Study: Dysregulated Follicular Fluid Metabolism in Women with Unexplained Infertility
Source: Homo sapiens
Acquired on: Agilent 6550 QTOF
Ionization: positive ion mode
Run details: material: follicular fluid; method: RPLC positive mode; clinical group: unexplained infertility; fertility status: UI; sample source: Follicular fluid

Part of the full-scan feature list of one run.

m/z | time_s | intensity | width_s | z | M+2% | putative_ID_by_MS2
203.052 | 66 | 1.0e6 | 13 | - | - |
365.104 | 66 | 7.5e5 | 13 | - | - |
175.034 | 71 | 6.1e4 | 18 | 1 | 27 |
132.076 | 77 | 9.0e4 | 14 | - | - |
146.081 | 77 | 2.8e4 | 19 | - | - |
188.069 | 81 | 4.2e4 | 23 | 1 | - | C11H10NO2+
150.111 | 81 | 1.5e4 | 22 | 1 | - |
114.066 | 85 | 1.7e6 | 14 | 1 | 10 |
227.124 | 85 | 3.8e4 | 14 | 1 | - |
136.047 | 85 | 2.4e4 | 14 | - | - |
153.065 | 88 | 8.7e4 | 17 | 1 | - |
132.101 | 88 | 3.7e4 | 17 | 1 | - |
166.072 | 88 | 3.3e4 | 20 | - | - |
120.080 | 91 | 3.0e5 | 17 | 1 | - | C8H10N+
166.085 | 91 | 1.0e5 | 17 | 1 | - |
103.054 | 91 | 4.0e4 | 17 | 1 | - |
174.159 | 91 | 3.1e4 | 16 | 1 | - |
160.096 | 91 | 2.7e4 | 13 | - | - |
296.134 | 98 | 1.7e4 | 16 | 1 | - |
162.112 | 105 | 1.2e6 | 12 | 1 | 1 | C7H16NO3+
120.044 | 105 | 5.8e4 | 18 | - | - |
138.054 | 105 | 3.3e4 | 18 | - | - | C7H8NO2+
181.071 | 107 | 2.3e5 | 18 | 1 | 1 |
130.085 | 109 | 5.4e4 | 15 | 1 | - |
173.077 | 109 | 5.0e4 | 13 | 1 | 1 |
158.153 | 114 | 8.7e4 | 14 | 1 | 1 | C9H20NO+
169.096 | 114 | 3.6e4 | 14 | 1 | - |
118.086 | 118 | 2.1e6 | 12 | 1 | - |
104.107 | 125 | 9.6e5 | 14 | 1 | - |
258.109 | 125 | 1.7e4 | 11 | 1 | - | C8H21NO6P+
138.054 | 127 | 2.9e4 | 16 | 1 | - |
236.148 | 132 | 1.8e4 | 11 | 1 | - |
139.073 | 134 | 1.7e4 | 21 | 1 | - |
114.066 | 136 | 1.7e4 | 31 | - | - |
195.087 | 139 | 2.2e6 | 20 | 1 | 1 |
138.065 | 139 | 2.4e4 | 22 | - | - |
187.093 | 146 | 5.4e4 | 19 | 1 | 2 |
153.065 | 149 | 7.8e4 | 18 | - | - |
136.038 | 149 | 6.5e4 | 18 | 1 | - |
154.049 | 149 | 4.8e4 | 18 | 1 | - |
